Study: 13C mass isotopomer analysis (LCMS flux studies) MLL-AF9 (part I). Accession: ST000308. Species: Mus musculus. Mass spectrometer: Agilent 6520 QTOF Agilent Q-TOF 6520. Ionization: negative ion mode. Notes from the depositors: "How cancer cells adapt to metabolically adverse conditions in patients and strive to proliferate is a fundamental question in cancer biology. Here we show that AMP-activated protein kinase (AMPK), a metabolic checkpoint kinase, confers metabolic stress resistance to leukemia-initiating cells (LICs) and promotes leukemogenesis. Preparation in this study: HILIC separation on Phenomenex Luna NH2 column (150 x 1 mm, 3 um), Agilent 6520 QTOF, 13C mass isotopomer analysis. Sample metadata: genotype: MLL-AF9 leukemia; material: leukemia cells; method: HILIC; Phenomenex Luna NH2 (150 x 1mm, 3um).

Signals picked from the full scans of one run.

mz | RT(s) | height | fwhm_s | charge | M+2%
301.035 | 497 | 2.3e3 | 6 | - | -
829.590 | 497 | 2.3e3 | 38 | - | -
331.103 | 497 | 1.8e3 | 24 | - | -
821.588 | 498 | 2.5e3 | 6 | - | -
278.114 | 498 | 2.4e3 | 22 | - | -
74.025 | 498 | 2.2e3 | 22 | - | -
816.571 | 498 | 1.2e3 | 11 | - | -
217.116 | 499 | 2.3e3 | 24 | - | -
271.099 | 499 | 2.2e3 | 150 | - | -
959.569 | 499 | 2.1e3 | 22 | 1 | 57
148.992 | 499 | 2.0e3 | 19 | - | -
581.510 | 499 | 1.3e3 | 23 | - | -
188.049 | 500 | 4.1e3 | 18 | - | -
225.024 | 500 | 2.1e3 | 19 | - | -
699.497 | 500 | 1.4e3 | 23 | - | -
202.107 | 500 | 1.2e3 | 15 | - | -
298.989 | 501 | 3.8e3 | 21 | - | -
635.516 | 501 | 1.3e3 | 17 | - | -
582.146 | 501 | 1.1e3 | 22 | - | -
765.549 | 502 | 4.1e3 | 111 | - | -
272.980 | 502 | 3.0e3 | 25 | - | -
871.684 | 502 | 1.9e3 | 99 | - | -
455.317 | 502 | 1.3e3 | 19 | - | -
192.995 | 502 | 1.3e3 | 24 | - | -
300.997 | 503 | 4.1e3 | 13 | - | -
309.082 | 504 | 4.1e3 | 24 | 1 | -
747.516 | 504 | 3.3e3 | 101 | - | -
186.046 | 504 | 3.0e3 | 19 | - | -
286.929 | 504 | 1.7e3 | 17 | - | -
600.500 | 504 | 1.5e3 | 67 | - | -
389.120 | 504 | 1.3e3 | 12 | - | -
875.573 | 504 | 1.2e3 | 24 | - | -
137.035 | 505 | 4.0e3 | 18 | - | -
218.075 | 505 | 3.9e3 | 19 | - | -
289.059 | 505 | 1.8e3 | 51 | - | -
503.165 | 505 | 1.6e3 | 22 | - | -
224.021 | 505 | 1.5e3 | 21 | - | -
985.583 | 505 | 1.1e3 | 22 | 1 | 66
863.575 | 506 | 3.4e3 | 18 | - | -
634.514 | 506 | 2.2e3 | 17 | - | -
680.570 | 506 | 1.5e3 | 104 | - | -
598.497 | 507 | 2.9e3 | 51 | - | -
215.070 | 507 | 2.5e3 | 19 | - | -
115.021 | 507 | 2.5e3 | 17 | - | -
688.610 | 507 | 1.4e3 | 64 | - | -
832.627 | 507 | 1.3e3 | 104 | - | -
718.465 | 507 | 1.2e3 | 19 | - | -
311.090 | 508 | 2.0e3 | 6 | - | -
822.607 | 508 | 1.6e3 | 30 | - | -
600.492 | 508 | 1.6e3 | 15 | - | -
347.086 | 508 | 1.5e3 | 5 | - | -
503.097 | 509 | 3.2e3 | 231 | - | -
187.114 | 509 | 2.7e3 | 23 | - | -
581.143 | 509 | 2.0e3 | 21 | - | -
288.066 | 509 | 1.8e3 | 19 | - | -
444.238 | 509 | 1.6e3 | 65 | - | -
389.109 | 509 | 1.6e3 | 9 | - | -
819.553 | 509 | 1.2e3 | 17 | - | -
628.542 | 509 | 1.2e3 | 106 | - | -
244.132 | 509 | 1.2e3 | 9 | - | -
846.653 | 510 | 3.2e3 | 255 | - | -
702.525 | 510 | 1.8e3 | 18 | - | -
329.089 | 510 | 1.7e3 | 22 | - | -
580.080 | 510 | 1.7e3 | 53 | - | -
796.524 | 510 | 1.5e3 | 28 | - | -
244.129 | 510 | 1.3e3 | 19 | - | -
818.560 | 511 | 1.6e3 | 62 | - | -
311.167 | 511 | 1.4e3 | 134 | - | -
276.051 | 511 | 1.2e3 | 53 | - | -
443.234 | 512 | 2.7e3 | 55 | - | -
141.016 | 512 | 1.5e3 | 19 | - | -
810.536 | 512 | 1.2e3 | 18 | - | -
316.063 | 513 | 1.4e3 | 67 | - | -
263.055 | 513 | 1.1e3 | 27 | - | -
502.100 | 515 | 2.6e3 | 308 | - | -
605.293 | 515 | 1.9e3 | 29 | - | -
713.186 | 515 | 1.8e3 | 127 | - | -
400.053 | 515 | 1.1e3 | 41 | - | -
657.573 | 516 | 2.0e3 | 26 | - | -
808.556 | 516 | 1.4e3 | 9 | - | -
210.931 | 516 | 1.3e3 | 21 | - | -
581.075 | 517 | 2.2e3 | 78 | - | -
523.110 | 517 | 1.6e3 | 65 | - | -
263.051 | 517 | 1.4e3 | 8 | - | -
831.284 | 517 | 1.2e3 | 71 | - | -
872.682 | 519 | 1.4e3 | 59 | 1 | -
171.040 | 520 | 3.3e3 | 25 | - | -
599.245 | 520 | 1.5e3 | 26 | - | -
389.116 | 520 | 1.4e3 | 11 | - | -
839.470 | 520 | 1.2e3 | 8 | - | -
515.151 | 521 | 2.8e3 | 242 | - | -
445.226 | 521 | 2.1e3 | 62 | - | -
629.278 | 521 | 1.9e3 | 35 | - | -
283.263 | 522 | 2.8e3 | 43 | - | -
687.608 | 522 | 1.6e3 | 48 | - | -
329.092 | 523 | 1.8e3 | 15 | - | -
689.498 | 523 | 1.5e3 | 103 | - | -
171.139 | 523 | 1.4e3 | 32 | - | -
141.018 | 523 | 1.4e3 | 11 | - | -
465.145 | 524 | 4.0e3 | 72 | - | -
369.240 | 524 | 3.8e3 | 337 | - | -
745.551 | 524 | 1.9e3 | 47 | - | -
365.049 | 524 | 1.4e3 | 13 | - | -
728.551 | 525 | 3.5e3 | 126 | 1 | 21
276.049 | 525 | 1.8e3 | 60 | - | -
218.991 | 525 | 1.2e3 | 27 | - | -
773.157 | 526 | 1.2e3 | 26 | - | -
639.209 | 526 | 1.2e3 | 45 | - | -
339.034 | 527 | 1.7e3 | 36 | - | -
437.266 | 527 | 1.5e3 | 13 | - | -
805.568 | 528 | 4.5e3 | 144 | - | -
205.018 | 528 | 3.4e3 | 24 | - | -
326.034 | 528 | 2.7e3 | 115 | - | -
313.112 | 528 | 1.5e3 | 23 | - | -
711.315 | 528 | 1.3e3 | 5 | - | -
816.567 | 528 | 1.1e3 | 19 | - | -
510.317 | 530 | 2.1e3 | 15 | - | -
997.014 | 530 | 1.9e3 | 10 | - | -
365.053 | 530 | 1.8e3 | 11 | - | -
688.492 | 531 | 3.0e3 | 112 | - | -
517.148 | 531 | 1.6e3 | 150 | - | -
129.042 | 531 | 1.6e3 | 17 | - | -
522.109 | 532 | 3.0e3 | 159 | - | -
807.566 | 532 | 2.2e3 | 107 | - | -
766.541 | 532 | 2.1e3 | 60 | - | -
516.154 | 532 | 1.3e3 | 101 | - | -
676.464 | 533 | 1.2e3 | 9 | - | -
328.031 | 534 | 1.3e3 | 26 | - | -
522.283 | 535 | 1.7e3 | 15 | - | -
271.155 | 535 | 1.7e3 | 121 | - | -
365.136 | 536 | 2.5e3 | 26 | - | -
445.131 | 537 | 2.8e3 | 195 | - | -
172.096 | 538 | 2.3e3 | 24 | - | -
849.643 | 539 | 3.2e3 | 99 | - | -
401.050 | 539 | 2.0e3 | 74 | - | -
288.070 | 539 | 1.3e3 | 7 | - | -
697.174 | 540 | 1.7e3 | 91 | - | -
289.062 | 541 | 1.7e3 | 27 | - | -
822.601 | 541 | 1.6e3 | 11 | 1 | 42
134.894 | 541 | 1.5e3 | 76 | - | -
311.170 | 541 | 1.5e3 | 7 | - | -
160.060 | 541 | 1.2e3 | 23 | - | -
836.529 | 542 | 3.1e3 | 91 | - | -
913.581 | 542 | 2.9e3 | 85 | 1 | 19
400.122 | 542 | 1.3e3 | 8 | - | -
212.022 | 543 | 3.9e3 | 25 | - | -
203.101 | 543 | 2.9e3 | 17 | - | -
171.136 | 543 | 1.7e3 | 23 | - | -
199.070 | 543 | 1.3e3 | 18 | - | -
715.184 | 543 | 1.2e3 | 88 | - | -
829.607 | 544 | 1.9e3 | 61 | - | -
364.149 | 544 | 1.5e3 | 28 | - | -
773.154 | 544 | 1.3e3 | 88 | - | -
323.077 | 544 | 1.2e3 | 34 | - | -
322.077 | 545 | 3.1e3 | 29 | - | -
400.126 | 545 | 1.2e3 | 21 | - | -
726.533 | 545 | 1.2e3 | 23 | - | -
699.495 | 545 | 1.2e3 | 29 | - | -
711.319 | 546 | 2.8e3 | 34 | 1 | -
443.234 | 546 | 2.3e3 | 18 | - | -
347.087 | 546 | 2.1e3 | 14 | - | -
219.099 | 546 | 2.1e3 | 20 | - | -
520.263 | 546 | 1.5e3 | 18 | - | -
676.475 | 546 | 1.4e3 | 11 | - | -
889.600 | 546 | 1.4e3 | 22 | - | -
837.526 | 546 | 1.3e3 | 56 | - | -
744.546 | 547 | 4.4e3 | 133 | 1 | -
661.534 | 547 | 4.0e3 | 59 | 1 | -
304.063 | 547 | 1.4e3 | 80 | - | -
687.602 | 547 | 1.3e3 | 22 | - | -
772.518 | 548 | 2.8e3 | 81 | - | -
215.033 | 548 | 2.0e3 | 58 | - | -
424.096 | 548 | 1.3e3 | 17 | - | -
724.512 | 548 | 1.1e3 | 26 | - | -
203.104 | 549 | 2.9e3 | 6 | - | -
840.407 | 549 | 2.3e3 | 7 | - | -
581.075 | 549 | 2.1e3 | 117 | - | -
400.052 | 549 | 2.0e3 | 40 | - | -
321.079 | 549 | 2.0e3 | 35 | - | -
850.646 | 549 | 1.8e3 | 91 | - | -
673.481 | 550 | 3.8e3 | 102 | - | -
808.574 | 550 | 1.3e3 | 18 | - | -
515.277 | 550 | 1.2e3 | 15 | - | -
657.562 | 551 | 1.3e3 | 29 | - | -
206.048 | 551 | 1.2e3 | 25 | - | -
619.433 | 552 | 2.2e3 | 101 | - | -
784.521 | 552 | 1.3e3 | 11 | - | -
504.100 | 552 | 1.2e3 | 23 | - | -
336.896 | 552 | 1.2e3 | 17 | - | -
496.263 | 553 | 2.3e3 | 14 | - | -
716.515 | 553 | 2.2e3 | 105 | - | -
862.622 | 553 | 2.1e3 | 42 | - | -
224.057 | 553 | 1.5e3 | 16 | - | -
129.087 | 553 | 1.4e3 | 12 | - | -
633.491 | 554 | 2.6e3 | 42 | 1 | -
198.954 | 554 | 1.4e3 | 25 | - | -
762.562 | 555 | 4.5e3 | 124 | - | -
217.003 | 556 | 2.8e3 | 4 | - | -
580.080 | 556 | 1.7e3 | 96 | - | -
742.531 | 556 | 1.4e3 | 130 | - | -
